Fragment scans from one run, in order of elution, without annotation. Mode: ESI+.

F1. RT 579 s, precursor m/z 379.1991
97.104	22
125.095	17
147.079	18
237.163	32
255.173	28
265.157	17
283.169	86
315.193	100
316.196	30
343.189	18

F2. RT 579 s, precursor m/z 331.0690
93.073	10
105.067	15
109.104	20
121.062	15
159.116	11
270.052	33
298.049	72
299.043	13
316.060	100
317.078	20

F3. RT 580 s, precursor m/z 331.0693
95.085	10
121.101	12
131.082	14
145.097	10
147.127	8
171.116	11
270.048	14
298.046	47
316.059	100
317.065	19

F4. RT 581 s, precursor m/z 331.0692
93.067	7
105.070	13
131.085	14
157.101	11
159.113	7
183.115	7
270.050	13
298.043	32
316.056	100
317.057	18

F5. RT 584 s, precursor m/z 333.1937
93.069	22
105.069	47
119.085	21
131.086	100
132.087	25
151.112	47
157.099	22
316.062	36
317.058	37
331.081	27

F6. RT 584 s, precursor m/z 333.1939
105.069	44
119.085	18
131.085	100
133.101	19
145.100	21
151.111	50
159.114	19
171.115	27
269.190	20
331.081	20

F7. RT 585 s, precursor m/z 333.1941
81.068	19
93.071	14
105.070	37
119.085	13
131.085	100
133.100	18
145.101	15
151.112	36
171.117	18
316.056	21

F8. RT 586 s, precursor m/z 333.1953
81.070	16
105.070	66
107.085	17
123.119	13
131.086	100
132.088	20
145.102	20
151.111	41
171.118	25
269.190	19

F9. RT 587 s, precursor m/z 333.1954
93.070	13
105.070	35
107.086	13
119.088	13
123.115	15
131.085	100
147.081	16
151.112	46
171.120	13
269.188	16

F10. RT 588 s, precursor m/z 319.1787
81.069	24
121.066	24
123.117	22
135.043	100
147.115	39
151.116	21
163.077	28
165.128	62
175.112	29
193.123	24

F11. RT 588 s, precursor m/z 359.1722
107.083	12
119.084	14
121.064	46
121.101	13
147.082	100
161.098	15
281.156	13
328.060	23
346.069	44
347.073	12

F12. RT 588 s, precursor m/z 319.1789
81.070	14
95.087	12
121.064	15
123.118	11
135.044	100
147.117	26
151.115	16
163.077	23
165.128	38
193.122	24

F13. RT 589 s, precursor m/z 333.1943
93.070	10
95.085	12
105.069	18
107.084	10
121.065	100
131.085	32
135.081	12
147.080	33
161.095	17
269.189	10

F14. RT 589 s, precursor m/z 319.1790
95.086	15
121.065	22
123.117	23
133.101	14
135.044	100
147.116	36
151.111	20
163.077	24
165.128	59
193.124	21

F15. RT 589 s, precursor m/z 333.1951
93.071	13
95.087	10
105.070	11
119.086	9
121.066	100
131.086	15
135.080	9
147.081	22
151.111	11
161.095	16

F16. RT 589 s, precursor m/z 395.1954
147.080	100
253.160	21
271.170	52
272.169	19
281.155	27
283.169	23
289.183	32
299.166	46
333.204	44
361.199	20

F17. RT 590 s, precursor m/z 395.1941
147.080	100
253.159	26
271.171	81
281.154	36
285.182	20
289.179	43
299.167	43
303.193	21
317.175	21
333.215	38

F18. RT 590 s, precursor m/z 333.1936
93.071	12
95.085	8
121.065	100
122.068	10
131.087	9
135.081	13
145.067	8
147.081	14
161.095	15
161.131	9

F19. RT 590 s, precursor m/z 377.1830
121.064	27
121.100	8
147.080	100
161.097	9
187.111	16
253.160	9
271.169	9
281.154	20
283.169	8
309.149	9

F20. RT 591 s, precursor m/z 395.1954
147.080	71
229.155	24
243.174	22
253.158	36
271.168	100
272.172	22
281.157	25
289.183	47
299.166	44
333.208	24

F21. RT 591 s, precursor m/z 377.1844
119.086	15
121.064	43
145.100	11
147.080	100
161.096	13
187.111	21
215.109	10
253.158	14
271.167	19
281.152	23

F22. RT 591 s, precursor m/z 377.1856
119.084	18
121.066	30
147.081	100
161.095	15
187.112	19
253.154	20
271.168	22
281.155	30
283.164	16
309.142	17

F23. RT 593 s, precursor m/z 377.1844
121.065	37
145.099	39
147.079	100
161.097	25
187.108	24
189.126	27
253.161	29
281.155	44
299.165	27
309.150	24

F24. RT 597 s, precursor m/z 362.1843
121.067	32
133.063	26
159.116	26
177.092	23
187.112	48
233.116	27
253.155	34
281.151	47
299.162	100
327.159	29

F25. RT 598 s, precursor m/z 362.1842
131.082	24
159.117	26
185.096	21
187.116	31
233.119	28
281.151	78
283.167	24
299.162	100
327.157	20
345.173	23

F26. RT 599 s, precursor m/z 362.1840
117.073	16
131.087	17
159.117	17
187.115	28
233.116	31
271.173	25
281.156	57
282.157	16
299.163	100
345.170	16

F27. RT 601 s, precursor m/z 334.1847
105.068	35
119.084	19
131.086	100
133.065	17
145.101	25
151.112	53
159.117	24
171.115	18
187.114	26
233.117	35

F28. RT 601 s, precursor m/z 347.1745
93.070	17
121.062	18
121.101	11
131.087	7
147.080	100
159.079	7
159.116	10
161.095	7
187.109	10
285.180	10

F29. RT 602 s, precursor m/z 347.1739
75.042	6
93.068	13
121.062	21
121.102	6
147.080	100
148.083	9
149.098	5
159.113	5
255.170	6
301.179	7

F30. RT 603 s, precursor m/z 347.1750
93.070	15
121.065	24
121.100	9
147.081	100
148.084	12
161.062	5
161.095	4
187.117	4
255.172	7

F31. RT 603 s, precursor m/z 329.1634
93.071	19
105.072	14
121.066	26
121.100	13
131.084	43
147.081	100
157.103	12
187.109	13
315.046	15
316.053	24

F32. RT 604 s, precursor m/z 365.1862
121.064	27
131.086	25
147.080	100
217.157	33
259.166	29
273.183	21
283.172	21
287.165	20
301.182	25
329.174	30

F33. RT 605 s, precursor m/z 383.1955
217.159	49
241.161	35
245.153	24
259.168	100
269.152	25
273.186	50
287.166	89
288.164	24
291.193	54
319.190	30

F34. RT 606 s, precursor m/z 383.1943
199.149	24
217.158	40
241.158	28
245.153	29
259.169	100
273.185	41
277.176	25
287.164	83
291.196	33
319.189	27

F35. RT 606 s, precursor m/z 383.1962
217.160	56
231.173	20
241.159	48
245.155	29
259.169	100
269.151	28
273.183	47
287.166	80
291.194	29
319.191	29

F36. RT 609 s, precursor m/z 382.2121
217.153	29
241.165	22
243.173	23
259.171	50
273.185	100
287.163	62
291.199	23
301.178	44
305.176	22
319.194	29

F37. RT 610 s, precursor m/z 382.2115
217.160	18
241.158	18
243.176	17
255.174	15
259.173	38
273.186	100
274.189	19
287.165	27
301.180	44
319.185	22

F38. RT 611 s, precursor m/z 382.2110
217.150	17
241.161	20
259.168	41
269.155	19
273.187	100
274.189	24
287.157	26
301.173	24
302.187	17
319.202	27

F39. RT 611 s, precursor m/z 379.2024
121.064	18
147.078	42
163.109	19
173.059	100
205.121	19
255.173	22
273.186	36
283.164	48
301.181	34
343.192	45

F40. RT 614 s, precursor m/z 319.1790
93.068	23
119.087	13
121.065	33
121.097	15
131.094	16
139.111	15
147.080	100
148.081	12
159.116	15
201.135	16

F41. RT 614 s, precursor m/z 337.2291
81.068	12
95.085	15
105.068	13
121.065	100
122.069	16
131.085	12
145.102	17
147.084	13
159.117	16
161.095	24

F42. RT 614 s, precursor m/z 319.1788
93.071	17
109.100	15
121.066	37
131.086	18
145.103	21
147.082	100
148.082	15
159.118	16
201.134	22
255.169	16

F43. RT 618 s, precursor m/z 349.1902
81.071	5
95.087	5
121.066	13
135.080	6
147.080	100
148.083	11
171.114	4
241.195	4
285.183	9
287.199	4

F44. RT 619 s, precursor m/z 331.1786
105.072	9
119.085	9
121.065	23
131.084	11
132.054	8
135.078	8
147.081	100
148.082	12
159.116	9
187.106	9

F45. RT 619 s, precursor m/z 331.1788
91.057	4
105.068	4
119.087	6
121.064	18
131.084	4
135.081	5
147.081	100
148.084	15
161.095	7
187.111	6

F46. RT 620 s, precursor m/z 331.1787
91.053	5
95.087	4
119.086	7
121.065	22
147.080	100
148.085	13

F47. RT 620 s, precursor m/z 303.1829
79.053	7
81.070	9
95.085	7
119.083	11
121.068	11
147.081	100
148.085	13
159.112	7
161.093	13
183.110	8

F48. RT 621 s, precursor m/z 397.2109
241.157	25
255.174	31
259.169	45
273.184	38
283.166	35
301.178	100
302.183	32
303.160	24
319.190	80
329.174	21

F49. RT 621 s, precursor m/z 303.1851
91.052	9
119.087	12
121.064	18
121.098	7
123.114	6
147.081	100
148.080	9
159.116	6
199.138	6
267.179	5

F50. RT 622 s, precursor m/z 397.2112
241.159	27
259.168	56
273.186	54
283.167	30
291.193	19
301.180	100
302.179	33
303.160	26
319.191	90
329.173	40

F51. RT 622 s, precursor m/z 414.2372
259.165	25
273.183	23
283.167	16
291.198	18
301.182	57
303.158	38
319.191	100
329.178	32
347.182	35
379.211	25

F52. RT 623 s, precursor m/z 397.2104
241.157	21
259.170	44
261.150	20
273.184	38
283.168	28
301.179	100
303.161	24
319.190	70
320.193	21
329.176	24

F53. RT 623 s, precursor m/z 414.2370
259.169	28
273.186	22
283.168	21
301.180	65
303.160	52
319.191	100
320.197	20
329.175	43
347.183	51
379.212	33

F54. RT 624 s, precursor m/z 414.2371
259.165	29
273.184	27
283.167	20
301.180	71
303.159	57
319.189	100
320.193	24
329.176	33
347.184	44
379.212	28

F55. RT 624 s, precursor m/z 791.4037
327.161	8
341.175	12
347.188	6
359.182	20
377.198	16
378.200	8
379.210	100
380.216	20
397.221	96
398.225	25

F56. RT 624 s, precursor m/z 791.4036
327.157	9
341.176	10
359.187	16
360.187	6
377.194	17
378.200	6
379.213	96
380.213	24
397.221	100
398.222	22

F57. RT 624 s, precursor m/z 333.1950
95.087	17
105.070	13
121.065	100
145.103	13
147.080	58
148.084	17
161.096	21
161.125	13
187.151	13
219.137	14

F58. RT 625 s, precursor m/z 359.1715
123.080	13
143.087	12
147.082	19
151.113	21
187.112	20
282.160	14
328.060	15
331.042	62
345.058	23
346.067	100

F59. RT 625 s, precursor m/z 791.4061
327.162	6
341.172	9
359.186	14
360.188	6
377.195	17
378.196	5
379.210	100
380.212	20
397.222	82
398.228	16

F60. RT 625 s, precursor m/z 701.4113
287.203	41
288.200	7
305.213	20
306.226	8
331.192	8
333.204	100
334.205	22
349.198	11
351.214	94
352.223	20

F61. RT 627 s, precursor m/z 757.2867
327.158	6
341.183	6
359.187	10
361.091	100
362.097	21
363.218	16
364.221	7
377.196	6
379.203	7
397.221	6

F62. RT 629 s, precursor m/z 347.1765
95.084	9
97.101	18
105.070	12
109.099	11
121.065	19
146.109	9
147.080	100
259.172	9
285.190	9
303.194	10

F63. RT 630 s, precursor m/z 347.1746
95.083	12
105.069	13
119.084	11
121.064	26
131.086	13
143.086	18
145.096	11
147.080	100
161.098	10
285.181	13

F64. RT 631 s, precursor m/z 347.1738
95.083	9
119.083	6
121.065	17
145.097	6
147.081	100
148.084	12
161.095	7
175.108	6
187.110	8
283.168	7

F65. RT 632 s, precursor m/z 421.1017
159.130	32
176.073	29
359.061	33
373.050	49
375.057	38
389.083	69
390.086	33
391.063	100
392.067	40
406.097	88

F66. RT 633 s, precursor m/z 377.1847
95.085	13
119.084	20
121.064	45
145.067	17
147.080	100
159.081	18
243.164	14
281.149	15
283.168	22
299.173	14

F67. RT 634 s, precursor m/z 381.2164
147.079	20
205.122	100
239.180	17
257.185	33
267.176	20
273.186	44
285.182	74
286.187	22
303.193	29
305.209	25

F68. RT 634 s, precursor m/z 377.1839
121.063	32
145.066	10
145.105	9
147.081	100
148.084	13
159.080	12
243.136	10
253.156	9
283.166	12
331.182	10

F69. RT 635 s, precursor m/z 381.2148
147.081	27
187.142	23
205.124	100
257.191	27
267.173	41
273.184	55
285.187	79
286.192	23
303.194	35
305.213	35

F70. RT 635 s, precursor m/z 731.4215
287.198	12
297.188	68
298.183	33
315.191	30
331.185	12
333.211	16
351.214	40
363.218	18
381.227	100
382.233	20

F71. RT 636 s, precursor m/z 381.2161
145.101	22
147.079	25
205.123	100
257.194	28
267.173	31
273.184	48
285.188	71
286.189	23
303.196	34
305.206	40

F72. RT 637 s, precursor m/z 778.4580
351.208	10
363.208	7
381.226	100
382.232	29
383.223	9
389.237	7
398.252	37
399.247	13
400.260	12
401.209	8

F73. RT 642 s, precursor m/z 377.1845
121.064	59
131.087	16
145.063	16
147.080	100
159.080	20
201.126	20
255.171	16
271.171	31
283.166	34
301.175	21

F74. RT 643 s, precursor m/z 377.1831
121.064	52
147.081	100
159.084	14
187.112	14
253.161	18
255.172	18
271.162	18
273.186	20
283.166	25
301.181	20

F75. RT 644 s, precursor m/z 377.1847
119.084	13
121.065	42
145.063	21
147.081	100
187.113	14
253.164	13
255.172	14
271.167	16
283.167	20
301.176	16

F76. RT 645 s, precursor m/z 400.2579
131.087	21
241.214	14
259.204	15
269.193	40
287.199	100
288.204	21
297.186	18
301.219	62
302.220	25
319.226	27

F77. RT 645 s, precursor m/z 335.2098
105.074	8
121.066	22
147.082	100
148.081	16
197.129	9
201.117	9
255.176	7
271.201	11
273.183	10
289.212	8

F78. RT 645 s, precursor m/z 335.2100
81.068	8
95.086	5
119.086	5
121.065	21
135.076	4
147.081	100
148.081	10
161.097	4
189.137	4
289.215	6

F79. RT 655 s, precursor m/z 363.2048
105.071	53
115.075	69
119.085	20
131.085	100
145.102	38
199.148	21
239.177	26
257.183	23
267.173	43
285.187	23

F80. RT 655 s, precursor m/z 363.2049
105.071	34
111.076	25
115.077	63
131.086	100
143.085	24
145.100	46
157.098	29
239.182	19
267.173	41
285.186	23

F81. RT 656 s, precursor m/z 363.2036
105.072	30
115.075	49
119.083	25
131.086	100
143.086	27
145.104	34
157.102	24
171.104	34
239.180	30
267.171	32

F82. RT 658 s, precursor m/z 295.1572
79.053	24
91.054	19
93.069	59
105.071	38
107.085	39
121.064	89
121.102	59
131.084	100
149.096	96
199.113	23

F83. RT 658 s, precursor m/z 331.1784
93.070	57
105.071	56
107.085	28
119.085	31
121.067	58
121.100	56
131.085	73
147.080	24
149.096	100
157.102	29

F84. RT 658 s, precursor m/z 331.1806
93.069	65
105.069	42
107.086	29
119.085	22
121.065	44
121.100	84
131.086	100
149.096	90
157.100	28
171.118	25

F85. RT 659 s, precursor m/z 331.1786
93.070	53
105.069	53
107.085	36
119.085	25
121.066	48
121.101	55
131.085	100
147.076	28
149.096	88
157.100	24

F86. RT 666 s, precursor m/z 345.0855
284.070	42
285.074	8
312.063	98
313.066	21
315.048	5
330.073	100
331.075	22
332.083	5

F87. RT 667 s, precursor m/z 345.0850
284.067	38
285.074	5
312.061	89
313.068	15
315.051	4
330.073	100
331.075	21

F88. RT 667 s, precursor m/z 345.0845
284.068	38
285.069	5
312.062	88
313.067	16
330.073	100
331.076	16

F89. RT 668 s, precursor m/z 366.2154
119.088	12
133.103	11
229.191	18
239.180	25
257.191	66
258.196	16
275.198	18
285.184	100
286.192	15
303.196	62

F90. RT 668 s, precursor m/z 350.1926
131.084	24
159.116	21
173.132	26
183.115	22
229.197	28
239.185	58
257.188	100
285.185	81
286.190	24
303.195	51

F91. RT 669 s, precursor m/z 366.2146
229.194	20
239.182	38
257.188	80
267.175	13
275.200	25
285.183	100
286.185	29
289.183	19
303.197	83
304.198	24

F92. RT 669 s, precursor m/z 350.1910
119.084	19
131.085	19
159.117	21
229.193	27
239.179	62
257.190	100
258.194	20
267.172	22
285.185	95
303.193	39

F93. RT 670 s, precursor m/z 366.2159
229.198	23
233.113	16
239.177	48
257.191	98
258.196	16
275.196	27
285.186	100
286.188	21
303.196	84
304.199	20

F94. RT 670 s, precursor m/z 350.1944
131.084	27
211.146	21
229.194	33
239.180	69
240.186	19
257.189	100
258.194	23
285.184	99
286.188	20
303.192	50

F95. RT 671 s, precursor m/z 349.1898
131.085	32
145.101	23
159.117	18
211.147	22
229.195	31
239.180	79
257.189	100
285.186	100
286.189	21
303.193	53

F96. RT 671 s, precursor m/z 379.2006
135.044	61
147.117	42
151.111	27
163.075	53
165.129	62
193.122	100
255.176	20
283.169	31
301.178	42
333.205	92

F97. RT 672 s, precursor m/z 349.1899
119.085	21
131.086	27
187.114	21
211.149	19
229.191	28
239.178	73
257.192	87
285.184	100
286.187	30
303.193	55

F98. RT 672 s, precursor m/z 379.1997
121.065	21
135.043	48
147.116	38
151.112	24
165.129	50
193.123	97
283.170	39
301.176	31
333.206	100
334.209	27

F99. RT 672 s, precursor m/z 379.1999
121.064	18
135.044	65
147.118	39
163.074	36
165.126	45
193.122	77
283.168	28
301.178	25
333.206	100
334.203	21

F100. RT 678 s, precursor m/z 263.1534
91.052	5
119.085	17
121.064	14
133.120	8
135.082	14
145.099	6
147.078	100
148.081	13
199.107	4
199.143	5

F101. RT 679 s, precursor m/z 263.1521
79.058	5
95.054	6
105.065	7
119.086	13
121.063	12
133.108	7
135.081	8
147.079	100
148.084	6
161.094	9

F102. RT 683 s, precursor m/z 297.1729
81.069	54
93.070	32
105.068	22
107.086	25
123.115	25
131.086	100
132.090	14
133.101	19
151.113	58
171.117	22

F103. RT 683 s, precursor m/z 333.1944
81.069	10
105.069	47
107.086	12
119.085	12
131.085	100
145.100	12
151.111	72
171.115	21
251.177	12
269.192	10

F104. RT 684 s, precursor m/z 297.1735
81.070	53
93.070	46
105.070	28
107.086	27
109.102	18
123.118	16
131.086	100
133.102	33
151.113	97
171.115	24

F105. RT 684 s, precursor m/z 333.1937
81.070	10
105.070	46
119.085	13
123.117	10
131.086	100
132.091	11
145.101	15
149.133	10
151.112	61
171.116	15

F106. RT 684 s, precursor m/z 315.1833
81.070	29
93.069	31
105.069	52
107.085	29
123.117	29
131.087	100
133.103	20
151.112	65
171.117	25
269.187	25

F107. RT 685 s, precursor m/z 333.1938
81.069	13
105.070	44
119.087	14
131.085	100
132.089	10
133.102	11
145.100	12
151.112	68
171.116	16
269.188	14

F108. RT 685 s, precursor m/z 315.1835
81.070	45
93.071	23
95.089	17
105.069	49
119.086	25
123.118	26
131.085	100
132.087	23
151.111	70
171.113	24

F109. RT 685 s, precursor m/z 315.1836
81.069	29
93.071	21
105.071	45
107.085	31
123.117	15
131.084	100
133.100	15
145.101	17
151.114	62
171.119	24

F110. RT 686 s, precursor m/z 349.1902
107.048	54
121.066	33
121.100	17
123.116	18
131.086	20
133.065	100
147.079	17
149.129	21
151.111	72
271.171	32

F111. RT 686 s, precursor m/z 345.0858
269.048	13
284.071	12
287.054	27
295.059	21
311.049	23
312.060	100
313.069	19
315.048	18
329.066	65
330.073	66

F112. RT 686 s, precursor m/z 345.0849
284.070	20
287.058	35
295.058	20
311.050	33
312.061	100
313.059	21
315.052	18
329.065	72
330.073	84
331.085	12

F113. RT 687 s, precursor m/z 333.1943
81.070	11
105.071	46
119.085	14
123.116	13
131.085	100
132.090	11
145.102	12
151.111	55
171.116	13
269.189	13

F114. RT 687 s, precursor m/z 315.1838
81.069	22
93.071	30
105.070	30
107.085	19
123.120	27
131.085	100
145.102	22
151.112	48
171.112	20
269.191	29

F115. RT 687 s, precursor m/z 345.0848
284.067	21
287.059	21
295.057	19
311.055	20
312.062	100
313.062	23
315.051	16
329.067	46
330.072	64
331.080	15

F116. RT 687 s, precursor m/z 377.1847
95.049	22
203.107	37
231.103	100
232.106	19
249.113	34
253.155	37
271.170	31
281.152	40
299.165	49
345.171	19

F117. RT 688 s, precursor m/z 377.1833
131.084	14
203.108	20
231.103	100
232.106	19
249.110	40
253.158	18
263.124	17
271.169	39
299.164	21
345.166	25

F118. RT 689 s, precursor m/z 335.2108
105.071	38
117.071	21
119.084	21
131.085	100
133.101	20
145.099	22
151.110	44
155.083	22
271.204	27
299.202	20

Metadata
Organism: Eremophila simulans
MS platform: micrOTOF-Q II
Run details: setting: eremean; phylogenetic clade: h12; material: leaf extract
Data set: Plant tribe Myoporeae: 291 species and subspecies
